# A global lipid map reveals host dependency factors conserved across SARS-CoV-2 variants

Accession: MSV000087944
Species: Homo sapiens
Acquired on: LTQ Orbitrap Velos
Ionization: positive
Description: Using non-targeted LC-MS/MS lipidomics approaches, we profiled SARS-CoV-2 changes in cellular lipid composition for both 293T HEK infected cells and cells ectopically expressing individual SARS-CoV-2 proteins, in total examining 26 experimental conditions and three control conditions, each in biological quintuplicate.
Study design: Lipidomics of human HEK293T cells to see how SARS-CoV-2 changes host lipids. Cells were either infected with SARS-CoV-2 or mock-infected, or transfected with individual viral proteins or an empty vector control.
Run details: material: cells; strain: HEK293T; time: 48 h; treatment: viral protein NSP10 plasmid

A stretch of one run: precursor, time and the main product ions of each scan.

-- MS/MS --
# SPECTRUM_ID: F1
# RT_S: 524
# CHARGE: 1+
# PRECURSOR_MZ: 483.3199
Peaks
156.1186 87
171.1923 329
205.0098 86
227.0784 855
313.3705 118
362.3573 112
395.3755 76
401.2456 253
421.4726 101
422.4086 97
423.3394 253
439.3637 93
465.2368 384
466.3719 999

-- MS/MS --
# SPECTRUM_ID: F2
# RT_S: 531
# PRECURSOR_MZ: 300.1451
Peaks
143.1490 5
171.1006 5
258.2784 5
282.2799 14
300.1447 999

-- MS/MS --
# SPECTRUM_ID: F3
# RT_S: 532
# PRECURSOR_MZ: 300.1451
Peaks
169.1526 41
227.2637 41
240.2445 75
257.2871 28
263.9516 30
268.1063 59
273.3381 29
281.2383 22
282.3524 999
283.2445 202

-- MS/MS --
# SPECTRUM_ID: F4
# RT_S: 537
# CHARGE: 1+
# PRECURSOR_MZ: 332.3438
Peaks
106.1464 465
106.9421 134
146.1085 97
241.2950 46
242.9266 204
272.0562 219
274.2048 130
287.1259 140
290.3345 285
314.3782 999
318.0386 30

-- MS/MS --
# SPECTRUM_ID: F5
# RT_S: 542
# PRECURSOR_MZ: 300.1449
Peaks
106.0188 7
229.7959 6
261.7956 7
268.2633 7
277.8812 7
282.2798 13
283.2650 11
288.7298 7
300.1449 999

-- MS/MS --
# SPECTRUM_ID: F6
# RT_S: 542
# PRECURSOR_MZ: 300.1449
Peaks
69.0683 26
81.0157 32
99.0256 30
175.1691 34
200.1172 37
211.2318 45
226.2883 45
237.2684 35
243.1825 50
268.3273 301
269.3170 76
272.2206 73
283.2802 999
283.9929 24

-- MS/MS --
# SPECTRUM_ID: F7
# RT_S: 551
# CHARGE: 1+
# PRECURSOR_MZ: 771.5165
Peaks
363.2418 100
500.1844 116
529.2314 973
530.2590 999
586.3293 429
642.3872 241
675.0966 89
689.4667 298
708.8438 72
712.7436 103
713.6127 224
714.8068 71
751.6227 88
753.8672 142

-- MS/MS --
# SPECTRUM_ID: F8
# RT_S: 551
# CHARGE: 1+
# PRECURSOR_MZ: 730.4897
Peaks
299.2700 68
489.2734 38
503.3702 81
527.3715 64
544.1702 45
545.1371 210
583.4551 195
600.7017 234
601.3851 325
656.2811 38
657.1481 52
695.5759 44
712.2556 50
713.5576 999

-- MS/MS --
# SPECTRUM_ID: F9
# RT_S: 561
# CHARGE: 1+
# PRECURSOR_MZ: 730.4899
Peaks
527.5054 103
543.1334 102
544.7330 134
545.4501 232
583.3932 408
598.9308 83
599.6794 89
601.2234 999
639.4141 76
648.1506 115
670.4429 96
711.6628 79
713.6881 327
714.7928 110

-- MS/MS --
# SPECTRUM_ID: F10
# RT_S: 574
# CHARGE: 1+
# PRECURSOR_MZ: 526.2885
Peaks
167.9799 235
185.9910 30
465.2356 999
483.2491 55
526.2883 917

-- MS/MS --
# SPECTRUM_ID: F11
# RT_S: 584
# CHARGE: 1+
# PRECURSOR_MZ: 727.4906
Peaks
363.4226 204
364.3474 999
365.3518 62
409.7567 35
473.3547 40
612.4789 55
629.4650 54
645.2399 63
667.2975 58
669.0438 55
669.8108 56
698.6224 43
705.1832 44
709.5950 101

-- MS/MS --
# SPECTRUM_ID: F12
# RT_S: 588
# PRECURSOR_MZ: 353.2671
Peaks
109.1500 245
121.1157 176
144.0466 197
153.1916 126
165.1951 153
181.1507 134
281.3120 240
291.3488 194
295.2927 247
309.1840 201
317.3787 373
334.6515 302
335.3564 999
336.2783 128

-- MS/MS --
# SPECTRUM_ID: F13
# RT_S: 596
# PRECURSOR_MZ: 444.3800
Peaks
132.1249 296
221.2010 140
246.2680 139
255.2539 147
286.3317 126
302.2530 135
304.0771 162
311.7494 164
343.4090 203
385.3272 317
386.3780 999
387.6724 135
415.3853 197
427.5263 830

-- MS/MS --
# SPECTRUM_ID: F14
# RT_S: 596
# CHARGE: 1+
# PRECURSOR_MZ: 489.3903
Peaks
251.8134 186
269.2230 105
300.3233 115
312.7355 102
315.1298 115
339.9608 126
401.1834 339
407.2333 389
428.6975 131
429.3455 166
471.5295 999
472.3403 405
478.4214 115
480.6550 236

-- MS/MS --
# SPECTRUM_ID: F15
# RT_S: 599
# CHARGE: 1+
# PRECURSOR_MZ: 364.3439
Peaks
254.2910 202
272.3239 999
290.3306 655
344.3668 22
345.3676 148
346.3630 561

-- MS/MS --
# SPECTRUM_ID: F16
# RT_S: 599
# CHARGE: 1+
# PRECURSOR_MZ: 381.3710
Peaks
92.0811 482
121.9579 424
132.9234 510
146.9147 489
226.0973 515
248.2234 567
324.0415 999
335.0803 554

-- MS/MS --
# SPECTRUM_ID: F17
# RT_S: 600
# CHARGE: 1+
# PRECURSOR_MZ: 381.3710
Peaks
163.0090 24
307.3537 26
310.2199 33
320.7298 29
322.9553 69
335.3253 26
345.3134 33
346.3448 218
363.2503 307
364.3524 999

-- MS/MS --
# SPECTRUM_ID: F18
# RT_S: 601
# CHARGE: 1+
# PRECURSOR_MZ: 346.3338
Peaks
81.0922 35
97.1320 61
121.1006 110
135.1534 100
136.0709 56
149.1294 63
172.2043 45
253.3007 141
254.3151 378
270.3137 44
271.3384 314
272.3167 999
290.3065 124
328.3861 82

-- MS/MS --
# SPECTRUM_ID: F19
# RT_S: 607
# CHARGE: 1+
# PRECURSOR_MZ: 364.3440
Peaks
253.2899 68
254.2899 197
271.2844 228
272.2833 999
290.3069 600
345.3846 159
346.3468 477

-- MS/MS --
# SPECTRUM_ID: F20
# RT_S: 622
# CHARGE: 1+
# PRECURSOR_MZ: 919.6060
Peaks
503.2632 235
612.1045 186
619.7397 163
639.7237 458
715.4395 140
728.3447 118
831.5606 360
832.5276 172
837.4226 999
856.9489 121
873.4693 158
875.7510 172
889.2702 307
901.5286 125

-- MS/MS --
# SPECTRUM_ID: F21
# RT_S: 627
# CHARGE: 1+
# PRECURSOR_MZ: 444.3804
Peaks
232.2390 204
311.3661 722
312.3681 320
325.3333 247
338.3909 230
356.6690 207
358.6958 234
359.2993 220
363.1318 231
364.3922 202
386.2639 548
425.3315 222
426.4718 785
427.3326 999

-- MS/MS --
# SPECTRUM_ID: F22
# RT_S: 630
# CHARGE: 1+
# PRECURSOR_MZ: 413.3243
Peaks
129.1628 455
147.1338 234
255.1113 514
269.3279 259
287.0195 238
313.2581 318
331.0790 334
353.2533 999
355.9037 259
363.3350 232
371.2800 338
381.3914 389
383.3603 567
396.3472 561

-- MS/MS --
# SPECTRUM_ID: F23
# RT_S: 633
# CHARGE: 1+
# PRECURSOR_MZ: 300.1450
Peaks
133.9763 6
171.0799 6
174.1476 7
183.2248 7
220.0759 6
268.2628 14
282.2422 12
292.2796 7
295.8647 7
300.1449 999

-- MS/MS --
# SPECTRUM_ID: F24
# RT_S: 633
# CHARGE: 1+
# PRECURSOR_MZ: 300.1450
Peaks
99.0189 68
114.0347 83
163.1990 118
199.1302 250
201.0743 112
211.1944 56
226.1695 125
239.2679 65
258.8640 240
265.1476 88
268.3290 780
269.3357 199
281.2251 434
283.2639 999

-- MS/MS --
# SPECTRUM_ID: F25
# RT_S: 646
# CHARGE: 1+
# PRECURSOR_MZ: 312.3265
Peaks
311.2940 123
312.2992 61
312.3270 999
312.3615 147

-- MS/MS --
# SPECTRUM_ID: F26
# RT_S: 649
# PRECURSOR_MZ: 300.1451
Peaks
163.9437 6
172.8914 5
189.0702 5
198.9676 6
268.2636 9
275.0552 8
280.2592 6
282.2408 6
300.1451 999

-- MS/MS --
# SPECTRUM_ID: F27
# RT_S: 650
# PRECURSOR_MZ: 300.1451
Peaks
101.0943 107
107.0828 152
166.1297 73
196.9882 195
199.1834 184
211.9172 163
225.1681 96
240.1497 157
241.2242 233
257.1010 98
258.3061 255
268.2387 490
273.2533 77
283.2411 999

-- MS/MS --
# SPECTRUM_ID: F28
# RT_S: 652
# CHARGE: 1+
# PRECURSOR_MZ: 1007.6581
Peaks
316.9176 583
543.1832 431
629.8845 428
701.4098 402
735.7315 419
867.2340 999
903.7900 727
922.6799 840
924.8955 435
925.8150 860
932.7509 734
933.4509 549
959.8873 449
978.0240 570

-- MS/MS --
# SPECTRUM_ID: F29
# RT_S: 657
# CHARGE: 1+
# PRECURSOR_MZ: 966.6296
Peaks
489.3759 479
527.4561 497
545.4473 807
555.3162 415
639.4755 779
660.1241 594
682.1714 999
742.5322 509
745.4462 521
823.6086 780
881.3475 931
884.4783 703
931.7961 749
936.4553 422

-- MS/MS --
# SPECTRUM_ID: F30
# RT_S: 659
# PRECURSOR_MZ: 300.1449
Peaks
225.1319 5
300.1448 999

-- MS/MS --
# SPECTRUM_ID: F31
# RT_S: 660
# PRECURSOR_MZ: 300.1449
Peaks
92.9835 56
96.0577 92
129.1715 90
158.0873 48
207.1621 47
227.2682 70
229.2491 56
231.9887 53
249.1620 33
258.2737 79
268.2875 334
281.3009 97
282.2868 999
283.2674 788

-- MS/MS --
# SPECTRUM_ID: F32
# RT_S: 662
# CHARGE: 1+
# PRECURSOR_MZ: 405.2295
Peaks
133.1660 105
195.1292 214
217.1475 76
233.2164 213
269.0914 213
276.2369 60
318.1612 109
323.1940 249
345.4111 354
347.2677 433
362.1786 157
378.4649 112
386.8000 249
387.4289 999

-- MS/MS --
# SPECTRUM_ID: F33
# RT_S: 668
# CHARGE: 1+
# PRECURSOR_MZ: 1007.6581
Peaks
584.2449 579
675.0633 285
771.1367 272
780.8278 295
837.5436 571
875.7281 504
922.0889 496
925.4260 467
931.6921 524
947.5263 999
949.6803 713
950.6693 348
951.8111 329
969.8483 320

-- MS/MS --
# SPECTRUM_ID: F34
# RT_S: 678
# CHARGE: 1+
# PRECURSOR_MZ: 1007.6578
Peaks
306.9469 397
510.9777 775
753.5411 543
819.3231 280
837.4725 350
893.6307 294
906.6644 538
920.4814 498
922.2839 647
923.1600 554
925.2674 397
947.6251 674
949.8209 999
982.8837 289

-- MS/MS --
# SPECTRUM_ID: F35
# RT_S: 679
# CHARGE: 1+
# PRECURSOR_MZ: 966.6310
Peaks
671.0540 599
708.5356 320
823.4235 355
825.1460 384
837.5315 407
880.8007 999
884.5660 917
892.9604 535
893.6059 462
906.6786 598
930.3632 646
931.6180 339
948.3109 494
966.6367 514

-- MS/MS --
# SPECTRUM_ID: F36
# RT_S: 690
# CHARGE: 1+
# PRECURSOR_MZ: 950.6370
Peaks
244.2457 160
265.2197 268
353.3289 310
613.2781 166
675.7070 263
677.7106 218
686.6936 240
696.3747 197
724.1840 268
865.8329 213
915.4167 329
932.8043 788
933.9033 999
950.6332 518

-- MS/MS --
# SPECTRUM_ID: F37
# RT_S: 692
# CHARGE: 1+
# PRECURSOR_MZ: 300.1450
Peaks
96.0346 26
154.1244 22
170.1851 39
207.1188 39
216.2624 189
227.2585 22
240.2909 230
242.1993 48
265.2380 33
269.2371 42
281.2360 48
282.2914 626
283.3103 999
284.1660 74

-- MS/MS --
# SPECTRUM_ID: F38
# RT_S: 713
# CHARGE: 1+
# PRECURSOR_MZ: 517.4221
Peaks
255.2293 96
360.3383 111
399.2802 83
435.1751 93
443.3138 84
457.3394 999
458.2146 124
459.3601 120
471.3874 97
479.2864 303
481.4394 160
487.2769 129
499.3862 248
500.4322 554

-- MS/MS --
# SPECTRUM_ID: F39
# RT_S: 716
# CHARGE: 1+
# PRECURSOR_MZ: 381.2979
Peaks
380.2635 13
380.2899 16
380.3103 17
380.3503 999
381.2106 10
381.2376 11
381.2585 16
381.3004 632
381.3555 250

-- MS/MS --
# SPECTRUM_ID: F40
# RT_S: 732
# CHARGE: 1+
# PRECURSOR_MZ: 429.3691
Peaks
165.1854 105
173.1681 331
197.2345 101
239.2289 90
255.2747 173
263.2734 139
297.2218 127
319.1229 280
341.1086 999
360.4396 102
371.3071 644
383.8220 106
412.4108 231
413.2165 96

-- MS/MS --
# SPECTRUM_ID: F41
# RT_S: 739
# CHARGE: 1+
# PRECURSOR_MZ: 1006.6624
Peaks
599.3164 238
635.2514 82
653.2123 129
707.8243 124
709.2969 667
731.3499 84
747.4341 167
763.7109 80
764.4709 245
765.3349 999
803.4779 273
819.1091 73
820.4025 271
821.3375 586

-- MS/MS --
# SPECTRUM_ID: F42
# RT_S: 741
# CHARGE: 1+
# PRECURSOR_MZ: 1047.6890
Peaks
280.1973 747
749.3571 473
784.5482 970
883.7158 456
907.7651 749
910.5356 931
931.5322 483
959.4283 684
962.2687 549
966.1037 763
979.8517 583
989.6899 475
1003.3677 999
1030.7639 412

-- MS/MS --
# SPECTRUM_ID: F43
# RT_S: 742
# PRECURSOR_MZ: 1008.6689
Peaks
654.2756 175
655.5627 255
709.3558 409
710.3553 529
711.3370 445
731.4368 287
765.4359 500
766.4635 999
767.3906 696
804.4954 193
821.1498 167
822.2848 894
823.4647 585
991.6390 177

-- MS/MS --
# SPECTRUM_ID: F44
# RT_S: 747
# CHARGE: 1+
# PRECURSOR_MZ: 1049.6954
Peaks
310.2886 185
720.3895 239
742.4460 205
743.4890 157
929.9575 153
964.8666 999
967.1262 355
975.7319 330
982.7086 290
1005.5916 333
1007.0289 366
1020.4988 527
1031.1160 193
1032.9625 143

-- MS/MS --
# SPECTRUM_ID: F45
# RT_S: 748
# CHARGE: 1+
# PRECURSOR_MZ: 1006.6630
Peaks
599.3860 146
653.3187 164
691.5112 101
708.7499 223
709.4847 286
731.6594 116
747.3367 156
763.8203 195
765.1617 999
766.0169 58
803.5217 129
820.5357 220
821.4692 515
822.4998 50

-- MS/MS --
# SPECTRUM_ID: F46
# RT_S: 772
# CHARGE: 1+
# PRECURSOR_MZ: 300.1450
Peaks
83.1038 53
108.9893 171
119.0810 82
219.0902 73
226.2375 53
237.2650 214
240.1029 199
242.2524 153
251.2278 125
254.3194 101
258.2661 109
271.1521 75
282.3417 839
283.2915 999

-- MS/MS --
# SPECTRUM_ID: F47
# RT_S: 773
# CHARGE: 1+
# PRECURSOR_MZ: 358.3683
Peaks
99.1086 100
227.9690 139
256.2975 999
284.2005 95
301.1790 459
341.3649 219

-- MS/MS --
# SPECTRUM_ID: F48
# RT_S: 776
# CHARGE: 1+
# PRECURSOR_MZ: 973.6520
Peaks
295.3698 122
430.3008 85
463.4398 275
555.3987 999
617.3970 214
635.3445 293
667.0405 126
692.4446 91
713.6617 107
727.9586 114
913.9190 377
916.6169 89
917.7057 201
955.5616 510

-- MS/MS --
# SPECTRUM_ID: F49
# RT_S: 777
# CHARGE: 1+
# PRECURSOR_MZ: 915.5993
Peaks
511.5076 272
583.3409 285
589.4870 407
675.4535 495
786.8773 445
795.5775 248
833.4515 962
841.9226 242
855.5874 337
857.4982 999
858.5183 398
860.9009 418
871.7277 549
883.5505 723

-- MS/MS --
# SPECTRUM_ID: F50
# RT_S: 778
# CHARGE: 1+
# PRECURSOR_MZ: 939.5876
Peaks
259.3207 50
629.5131 42
631.3779 66
637.5374 100
638.5245 321
639.4081 299
659.5486 232
660.4534 661
661.4969 999
662.5800 111
663.4341 85

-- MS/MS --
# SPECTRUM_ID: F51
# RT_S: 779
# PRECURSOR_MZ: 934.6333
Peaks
637.6010 319
659.4836 197
675.7361 470
692.6016 298
693.3815 209
731.4965 539
748.6656 222
749.3348 999
805.1555 341
818.9979 239
843.7410 239
874.4990 376
876.3899 241
899.7030 196

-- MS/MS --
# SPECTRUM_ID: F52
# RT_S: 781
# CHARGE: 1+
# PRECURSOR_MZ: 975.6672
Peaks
227.2504 211
287.0176 198
556.3474 463
585.3832 290
683.5634 336
715.4903 296
716.3924 268
717.7740 282
729.6290 227
857.5400 321
893.4252 999
918.2682 865
947.7289 363
957.9026 317

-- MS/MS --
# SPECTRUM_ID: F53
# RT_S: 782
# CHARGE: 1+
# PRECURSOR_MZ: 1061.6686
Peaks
462.3683 374
557.5131 314
707.4131 155
714.7860 179
770.1802 307
912.0875 131
941.6558 294
942.6902 185
975.9720 173
999.8591 241
1001.7017 999
1004.1221 167
1035.2988 160
1043.0094 254

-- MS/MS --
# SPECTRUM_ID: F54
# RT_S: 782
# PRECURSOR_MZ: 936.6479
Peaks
637.4672 721
658.4260 182
659.5140 999
676.4472 166
677.5492 164
694.1050 329
732.4501 320
733.5642 586
749.6173 252
750.5801 401
751.5543 491
862.6091 287
893.8522 191
901.7240 401

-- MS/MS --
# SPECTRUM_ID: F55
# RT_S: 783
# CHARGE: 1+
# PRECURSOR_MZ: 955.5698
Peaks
394.1713 189
657.5649 258
661.6042 188
663.4250 595
677.3380 999
695.6898 294
791.1356 217
867.7762 172
897.0067 177
898.4959 317
899.6114 367
919.8659 168
925.6185 189
937.8643 234

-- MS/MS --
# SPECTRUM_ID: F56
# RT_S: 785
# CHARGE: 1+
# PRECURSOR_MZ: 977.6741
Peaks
575.3466 115
647.5961 327
685.3358 999
693.6161 186
717.4020 257
731.6200 144
734.7109 134
749.8181 133
859.6232 147
873.5795 109
895.4121 129
896.0293 199
949.7955 96
959.5366 267

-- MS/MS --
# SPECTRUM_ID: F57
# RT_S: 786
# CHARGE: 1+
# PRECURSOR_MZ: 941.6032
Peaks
631.5331 54
632.4722 101
633.4633 36
640.5329 42
661.5093 409
662.4916 999
663.4771 339

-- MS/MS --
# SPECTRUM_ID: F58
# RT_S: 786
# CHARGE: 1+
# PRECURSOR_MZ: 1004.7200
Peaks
639.6391 626
675.6105 840
714.6321 681
749.5236 999
864.6078 913
872.9559 946
886.3940 619
919.9281 872
944.7333 970
946.5728 749
950.4409 651
972.7036 583
981.6140 937
987.8589 622

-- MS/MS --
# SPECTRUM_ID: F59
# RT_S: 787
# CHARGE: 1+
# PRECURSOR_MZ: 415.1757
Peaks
107.0155 770
149.1032 138
159.0491 610
161.0826 79
171.0439 95
189.0875 106
201.0605 312
213.1209 167
219.0668 537
231.0878 349
249.0983 831
267.1159 119
309.1184 999
397.4684 74

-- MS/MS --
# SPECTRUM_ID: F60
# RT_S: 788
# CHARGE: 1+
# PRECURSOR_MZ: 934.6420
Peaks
527.4888 251
637.2072 104
675.5502 140
692.4459 117
693.4560 434
731.5684 580
747.5229 95
748.4002 237
749.3724 999
787.6445 173
804.4047 94
805.4200 267
843.6115 79
899.8043 305

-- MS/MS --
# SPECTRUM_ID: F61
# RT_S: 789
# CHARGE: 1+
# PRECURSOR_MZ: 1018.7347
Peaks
583.5176 134
639.3870 644
663.4420 276
677.5201 184
871.7471 125
889.0973 186
900.6397 145
918.5621 127
936.1096 135
955.6887 999
958.6361 757
960.4278 237
980.2428 134
1000.1948 120

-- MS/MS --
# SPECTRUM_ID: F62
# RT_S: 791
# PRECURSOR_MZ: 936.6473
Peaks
529.4659 170
639.4500 136
694.1720 375
695.3539 501
732.5794 296
733.4659 375
749.2982 433
750.4553 891
751.3911 999
789.6295 191
806.3275 265
807.4907 183
863.4865 141
901.7556 357

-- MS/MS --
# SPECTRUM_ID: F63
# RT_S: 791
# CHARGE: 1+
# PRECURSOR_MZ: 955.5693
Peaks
663.4125 170
677.4554 333
695.4642 130
843.6448 76
887.5544 21
897.3730 25
899.5318 999
913.7830 29
925.7313 103
926.5150 23

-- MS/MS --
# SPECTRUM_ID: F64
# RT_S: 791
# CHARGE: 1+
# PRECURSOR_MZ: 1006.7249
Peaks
414.4497 459
631.5701 507
658.2738 374
690.1586 414
692.2560 755
709.7800 457
750.7570 463
863.6275 475
890.6382 639
914.8367 375
918.6323 448
970.5974 519
976.8296 999
988.9798 679

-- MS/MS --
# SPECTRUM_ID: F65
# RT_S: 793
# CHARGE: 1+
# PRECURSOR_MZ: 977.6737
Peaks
413.0261 103
599.1530 71
647.4547 275
651.4996 155
685.5507 999
693.3574 51
699.2397 75
717.4747 519
718.8478 333
734.5667 76
739.5077 201
794.7844 248
805.2989 493
920.5098 425

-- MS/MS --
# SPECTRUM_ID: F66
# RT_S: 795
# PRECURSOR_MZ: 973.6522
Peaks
505.3654 327
617.9150 512
642.9034 448
667.4360 341
710.9751 306
858.8121 330
891.5020 399
913.3931 330
915.3375 323
916.5027 667
917.6887 999
937.6424 715
940.7818 541
955.9760 516

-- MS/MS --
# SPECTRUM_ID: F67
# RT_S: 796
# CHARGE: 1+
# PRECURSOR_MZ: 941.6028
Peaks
632.5522 86
633.5378 75
661.4858 372
662.4846 999
663.4790 427
664.2144 39

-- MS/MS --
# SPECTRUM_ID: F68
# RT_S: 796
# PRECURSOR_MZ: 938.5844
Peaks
629.5135 85
630.5635 121
632.4532 78
637.4655 199
638.5058 281
659.4559 924
660.4251 999
661.4434 410
662.4642 535
720.5878 71
896.6650 75

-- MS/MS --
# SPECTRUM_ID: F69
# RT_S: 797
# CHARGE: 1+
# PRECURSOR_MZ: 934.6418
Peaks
658.1660 103
693.3141 888
731.5067 758
747.6425 112
749.2326 999
764.3792 84
805.3961 173
809.4692 115
843.8163 163
852.4503 78
861.2551 158
899.6021 385
914.6648 102
916.6771 124

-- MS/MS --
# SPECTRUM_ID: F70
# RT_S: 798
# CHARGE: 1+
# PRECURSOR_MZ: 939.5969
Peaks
583.4536 50
631.4065 72
632.5443 160
640.6585 34
661.4882 886
662.5188 999
663.3860 71
924.8059 22

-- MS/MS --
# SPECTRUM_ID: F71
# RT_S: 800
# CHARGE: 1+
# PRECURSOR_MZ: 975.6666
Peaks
461.4210 177
541.2191 566
618.3521 304
721.8238 239
789.5106 191
843.6376 465
855.5395 171
873.5112 212
893.3717 999
914.6814 382
916.3356 162
917.3371 200
918.8703 392
957.6428 595

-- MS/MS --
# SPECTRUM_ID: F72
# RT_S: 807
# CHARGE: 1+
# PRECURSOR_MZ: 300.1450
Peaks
133.0118 268
173.0553 153
183.2301 156
199.1999 86
226.1167 176
227.2299 229
229.2672 272
239.2651 275
243.2941 513
256.0332 112
265.2628 175
268.3149 920
281.7304 266
283.3110 999

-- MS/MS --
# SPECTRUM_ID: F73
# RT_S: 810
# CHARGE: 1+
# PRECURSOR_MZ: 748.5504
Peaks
184.0280 810
186.0738 24
476.3430 345
494.3281 725
496.3455 30
504.3766 493
505.1179 34
522.3718 999
563.4087 22
607.6660 29
689.3004 67
730.5181 133

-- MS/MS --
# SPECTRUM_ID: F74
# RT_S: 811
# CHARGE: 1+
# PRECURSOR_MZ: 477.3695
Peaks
133.1335 100
343.3334 95
353.4178 199
357.0839 123
375.3288 222
377.2704 215
390.2621 94
391.4617 106
393.1198 167
413.0717 106
417.3236 326
419.4155 197
459.4026 999
460.4471 616

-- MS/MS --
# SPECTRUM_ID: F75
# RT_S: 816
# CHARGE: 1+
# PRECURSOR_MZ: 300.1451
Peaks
81.0345 164
88.0648 52
103.0637 50
169.0723 55
199.1712 122
239.2013 110
241.1718 165
243.2049 67
265.2035 93
271.3199 148
273.0865 101
282.3481 999
283.2371 478
283.9879 72

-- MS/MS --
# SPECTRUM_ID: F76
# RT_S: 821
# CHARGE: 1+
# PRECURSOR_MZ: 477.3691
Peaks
140.9463 99
197.0877 87
327.1483 130
344.3181 78
378.7350 139
383.2275 115
392.0437 79
405.8224 137
416.4852 106
417.2917 258
419.3721 297
432.6516 101
459.4644 999
460.3393 785

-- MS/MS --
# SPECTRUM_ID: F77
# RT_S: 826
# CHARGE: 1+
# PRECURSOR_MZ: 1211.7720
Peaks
255.2514 721
558.0870 454
621.5305 355
819.5057 534
865.5022 325
929.5795 331
1041.7590 397
1042.6805 327
1065.4359 666
1129.2014 999
1130.4971 890
1153.6278 363
1183.7402 485
1194.6937 385

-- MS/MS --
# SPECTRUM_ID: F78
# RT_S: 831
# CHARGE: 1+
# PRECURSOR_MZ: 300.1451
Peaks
133.9973 27
155.0864 32
228.0696 140
259.1641 48
263.1924 49
273.2307 66
281.2472 212
282.3497 700
283.3430 999
285.3016 91

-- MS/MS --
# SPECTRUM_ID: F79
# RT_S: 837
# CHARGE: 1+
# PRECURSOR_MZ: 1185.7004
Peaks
765.7231 316
829.1390 434
837.6666 539
847.4974 330
862.2449 388
865.5811 863
976.5400 296
1039.9636 338
1103.9646 920
1125.5972 528
1141.4812 999
1151.3007 305
1167.8383 419
1168.9099 589

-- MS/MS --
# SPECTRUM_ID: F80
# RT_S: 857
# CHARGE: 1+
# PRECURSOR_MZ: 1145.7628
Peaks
478.7713 472
521.2684 624
725.3723 512
782.8062 454
824.5167 850
897.8265 477
1000.0070 884
1063.5544 585
1064.8986 711
1085.6534 481
1087.6687 663
1128.3790 404
1129.0344 430
1136.1584 999

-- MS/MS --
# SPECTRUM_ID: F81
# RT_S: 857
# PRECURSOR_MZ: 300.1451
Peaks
81.0546 76
95.0013 127
168.1586 91
201.0182 161
214.2527 116
226.0879 128
238.1903 200
241.1100 84
258.2404 132
268.3293 177
269.2164 254
273.2357 215
282.2747 999
283.2422 644

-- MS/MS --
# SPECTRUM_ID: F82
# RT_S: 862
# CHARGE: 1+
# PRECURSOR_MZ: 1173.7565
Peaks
531.3206 451
743.2050 325
825.6651 273
867.2611 453
920.2673 297
1059.6180 396
1073.3004 369
1088.2515 318
1113.5374 941
1115.5840 403
1127.5302 367
1144.9640 483
1151.6420 606
1155.7461 999

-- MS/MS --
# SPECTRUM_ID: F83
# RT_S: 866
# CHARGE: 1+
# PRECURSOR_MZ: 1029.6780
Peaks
751.5259 632
938.5477 452
944.6127 309
947.4331 999
961.6206 381
969.2464 776
971.6360 431
983.6030 357
985.7097 343
992.5006 297
993.6973 436
994.4615 540
997.3558 266
1012.0042 281

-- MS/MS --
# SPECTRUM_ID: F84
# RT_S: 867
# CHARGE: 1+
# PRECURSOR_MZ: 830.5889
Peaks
184.1537 218
283.2871 331
524.3691 319
570.5504 999
571.5995 380
623.6033 220
631.3496 418
645.7563 325
704.9631 199
748.7075 658
770.8078 430
772.5213 779
786.6589 417
813.4648 282

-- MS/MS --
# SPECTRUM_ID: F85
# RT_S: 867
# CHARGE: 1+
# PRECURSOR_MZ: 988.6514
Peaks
469.1371 373
525.2405 213
563.2900 108
581.3327 270
633.4597 119
634.4312 360
635.2055 999
637.4860 49
689.9452 129
691.0771 831
693.3435 51
745.5070 70
746.4833 125
747.2945 212

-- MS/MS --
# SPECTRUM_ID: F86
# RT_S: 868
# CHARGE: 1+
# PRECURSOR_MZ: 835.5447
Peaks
120.9664 87
168.0271 210
225.2218 26
266.0042 999
272.2978 24
570.5485 308
592.5298 50

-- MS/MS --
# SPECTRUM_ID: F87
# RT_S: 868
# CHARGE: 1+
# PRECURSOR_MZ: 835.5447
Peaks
265.9539 999
569.5931 25
570.5732 497
592.6129 71
690.5216 200
737.5866 147

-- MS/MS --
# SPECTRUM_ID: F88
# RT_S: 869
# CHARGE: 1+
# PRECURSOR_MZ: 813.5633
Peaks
534.9330 125
570.5732 294
628.4651 213
671.4460 179
672.6064 260
701.6754 150
731.8665 207
739.5112 999
753.9678 176
767.5489 115
772.3853 140
783.2432 118
783.9500 161
796.5117 193

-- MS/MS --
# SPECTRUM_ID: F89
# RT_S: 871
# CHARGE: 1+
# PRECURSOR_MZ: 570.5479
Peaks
135.1401 81
137.1239 54
149.1529 52
151.1169 42
158.1990 41
225.1557 512
254.2739 200
271.1834 49
272.2385 999
283.2741 51
328.3391 142
496.4522 117
552.6283 61
553.4811 163

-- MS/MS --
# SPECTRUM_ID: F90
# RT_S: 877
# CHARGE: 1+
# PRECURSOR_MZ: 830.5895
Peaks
208.0963 374
283.0695 726
435.0939 379
447.3997 438
571.6697 696
645.7297 999
732.6345 358
742.7018 518
743.6663 585
770.4032 810
771.4610 433
787.5297 389
813.0962 526
813.7344 514

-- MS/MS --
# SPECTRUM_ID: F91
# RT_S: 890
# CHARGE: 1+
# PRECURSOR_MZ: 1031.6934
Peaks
319.2836 166
869.7188 164
911.6011 262
915.1389 167
933.5864 139
947.7864 345
949.4646 999
957.7642 197
965.5150 237
968.4427 138
971.0512 185
971.8375 208
973.7704 145
1013.8647 541
